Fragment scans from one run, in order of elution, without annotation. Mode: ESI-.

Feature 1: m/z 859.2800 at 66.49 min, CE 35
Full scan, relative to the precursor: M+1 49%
above 10% of base peak: 727.1137,728.2370
below 10%: 552.0130

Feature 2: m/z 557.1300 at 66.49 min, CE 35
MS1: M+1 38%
above 10% of base peak: 513.1266
below 10%: 349.0643,471.2281

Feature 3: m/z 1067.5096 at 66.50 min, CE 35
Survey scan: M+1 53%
above 10% of base peak: 794.4625,938.4126,1049.4021
below 10%: 544.1499,562.5203,920.2437,1005.3168

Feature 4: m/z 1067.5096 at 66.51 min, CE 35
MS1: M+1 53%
above 10% of base peak: 794.3687,795.4750,938.4375,939.5215,1050.4668
below 10%: 544.4988,562.7485,698.8231,726.3853,769.7566,857.3710,864.0479,872.1356,920.9205,953.2510,1032.5099,1049.8301,1051.5406

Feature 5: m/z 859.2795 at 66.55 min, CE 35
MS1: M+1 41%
above 10% of base peak: 727.6797,728.4960,729.1638
below 10%: 548.2734,797.4415,817.2129,843.3126

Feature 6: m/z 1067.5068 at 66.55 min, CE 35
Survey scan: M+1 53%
above 10% of base peak: 360.1440,794.2655,795.4717,938.7505,939.5796,1050.2909
below 10%: 442.2464,448.2234,946.9794,1008.4561

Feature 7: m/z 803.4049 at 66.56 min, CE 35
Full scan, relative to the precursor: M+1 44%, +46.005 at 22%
above 10% of base peak: 664.7789,785.4525
below 10%: 397.0398,538.4957,591.3778,592.5525,597.2753,641.6987,655.2603,677.3161,689.0916,693.0544,713.8566,756.9626,757.7435,758.8562,759.7141,776.8699

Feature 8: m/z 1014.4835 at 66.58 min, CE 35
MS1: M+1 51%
above 10% of base peak: 306.1224,952.3989,995.9426,996.5446
below 10%: 288.1611,885.5267

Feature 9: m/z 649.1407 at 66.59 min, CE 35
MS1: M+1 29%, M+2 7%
above 10% of base peak: 605.1982
below 10%: 398.2498,575.2506,630.1243,631.3286

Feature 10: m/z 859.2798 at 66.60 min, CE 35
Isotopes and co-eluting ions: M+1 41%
above 10% of base peak: 728.3935,729.2930
below 10%: 727.1304,839.3000

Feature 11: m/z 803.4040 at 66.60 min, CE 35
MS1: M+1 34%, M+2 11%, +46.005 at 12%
above 10% of base peak: 785.4035
below 10%: 380.2285,397.4630,405.4812,489.8979,494.4216,591.2153,609.4557,655.1731,671.2568,749.5054,757.5193,759.3106

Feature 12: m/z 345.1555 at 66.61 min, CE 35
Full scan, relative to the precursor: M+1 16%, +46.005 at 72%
above 10% of base peak: 161.0374,183.0518,301.1844,327.3228
below 10%: 112.9775,158.9524,166.9534,257.1454,270.3369,281.0956,283.3049,285.1837,286.1583,299.1353,309.3157,325.2305,326.1784,328.0987

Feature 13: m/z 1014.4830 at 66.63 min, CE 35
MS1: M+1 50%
above 10% of base peak: 306.1697,996.2673
below 10%: 287.9925,952.3513,969.9263

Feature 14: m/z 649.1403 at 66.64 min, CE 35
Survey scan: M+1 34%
above 10% of base peak: 605.1597
below 10%: 397.1511,398.1772,415.2795,416.2380,515.1315,588.2634,603.0583,631.2384

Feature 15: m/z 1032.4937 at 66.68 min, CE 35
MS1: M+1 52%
above 10% of base peak: 306.1158,616.3546,694.6586,701.8140,855.3618,897.8807,952.4374,985.6024,996.7278,1002.7712,1004.2432,1014.2935,1015.1217

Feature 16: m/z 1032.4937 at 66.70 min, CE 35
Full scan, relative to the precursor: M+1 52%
above 10% of base peak: 306.2647,348.3702,426.8837,703.8220,704.7614,727.3459,858.6331,892.1324,958.5303,990.4884,1002.3916,1012.3322,1015.3901,1016.3470
below 10%: 308.0794,630.7216,761.1719

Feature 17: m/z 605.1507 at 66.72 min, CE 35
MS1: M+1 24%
above 10% of base peak: 269.0697,473.1931,545.2879,563.1992
below 10%: 270.1196,311.1348,443.2285,455.1541

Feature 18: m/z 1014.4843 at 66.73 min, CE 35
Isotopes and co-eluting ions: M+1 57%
above 10% of base peak: 306.1626,307.1312,997.2188
below 10%: 528.9605,606.1274,675.3798,742.8536,796.7839,823.1680,832.2621,853.1536,953.3286,955.4717,995.7930

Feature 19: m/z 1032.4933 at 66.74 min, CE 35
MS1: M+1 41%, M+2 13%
above 10% of base peak: 374.3008,688.2627,701.1213,723.5756,759.3436,923.5931,934.7129,948.4263,952.1979,956.3621,958.1558,995.8494,1013.8770,1015.7133,1020.1060

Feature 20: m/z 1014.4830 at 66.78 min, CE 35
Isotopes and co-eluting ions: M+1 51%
above 10% of base peak: 306.0925,307.0139,997.0664
below 10%: 442.2797,529.2080,538.4016,587.1714,722.6788,764.4384,765.2836,839.3771,912.5658,939.3191,953.5695,955.2542,969.3838,979.0460,997.8624

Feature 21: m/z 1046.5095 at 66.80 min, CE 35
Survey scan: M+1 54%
above 10% of base peak: 774.4375,815.6511,918.3043,1029.3658
below 10%: 504.4584,696.4606,723.5864,724.4862,773.4290,866.5781,1025.2957

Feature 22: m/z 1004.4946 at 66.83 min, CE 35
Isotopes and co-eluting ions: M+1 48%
above 10% of base peak: 306.0929,958.5533,968.1155
below 10%: 288.2076,654.2181,695.5726,855.8578,875.9050,912.0624,916.0341,924.9005,942.5801,946.0853,960.5947,985.3157,986.1709

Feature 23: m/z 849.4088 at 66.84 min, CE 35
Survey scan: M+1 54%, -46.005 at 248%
above 10% of base peak: 298.0019,301.2122,397.1982,463.1465,622.5965,624.3304,625.0964,677.4044,715.0374,762.4782,763.6793,797.1984,802.8281,805.1851,806.9829,831.5959
below 10%: 699.3816,793.9764

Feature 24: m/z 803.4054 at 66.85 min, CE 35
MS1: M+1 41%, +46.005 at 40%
above 10% of base peak: 591.9619,786.4341
below 10%: 379.3242,471.5231,546.1560,565.1818,588.2794,610.2828,708.3134,714.1686,757.5391,758.6207,759.5845

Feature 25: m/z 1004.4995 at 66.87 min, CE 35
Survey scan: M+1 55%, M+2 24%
above 10% of base peak: 288.0090,306.1586,986.2076
below 10%: 512.0131,598.4324,605.0569,632.4432,689.4814,712.4489,742.7654,820.5286,841.6283,851.8046,870.3601,883.3538,942.4645,958.3921

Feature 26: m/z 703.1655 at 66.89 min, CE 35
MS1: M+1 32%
above 10% of base peak: 659.2305
below 10%: 545.2892,617.1727,658.6297

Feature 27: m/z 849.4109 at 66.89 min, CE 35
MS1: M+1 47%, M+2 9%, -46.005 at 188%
above 10% of base peak: 293.2555,307.0764,316.8748,404.1155,545.5003,615.4107,634.9722,655.5265,685.3130,720.7878,763.0176,763.7746,765.1478,802.9595,803.8028,804.8757,819.3724,831.3161

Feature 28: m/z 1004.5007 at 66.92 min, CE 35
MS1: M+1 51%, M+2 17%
above 10% of base peak: 306.0772,563.8854,925.2737,943.0277,985.6516,987.2117
below 10%: 287.9576,307.0105,587.2560,700.0850,793.7371,844.2698,911.4684,918.9823,958.8568

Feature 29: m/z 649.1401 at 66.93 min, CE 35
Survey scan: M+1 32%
above 10% of base peak: 354.3746,603.6165,604.3456,605.5671,606.2383,631.5331
below 10%: 300.2617,385.4478,389.1874,399.2730,416.9725,487.4250,587.9800,590.2304,592.5735,614.3597,618.3973,622.1526

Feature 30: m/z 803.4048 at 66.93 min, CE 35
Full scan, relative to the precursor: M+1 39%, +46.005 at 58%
above 10% of base peak: 786.3157
below 10%: 397.1763,415.3970,592.3135,610.2916,644.6468,707.5628,712.8486,714.3621,758.5889,760.5070,786.9741

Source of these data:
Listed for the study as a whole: Petroselinum crispum, blank sample
Instrument: LTQ-FT (Thermo Fisher Scientific)
Run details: tissue: shoot; cultivar: Paramount; treatment: greenhouse grown; organism: Petroselinum crispum
Data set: LC-MS analysis of parsley
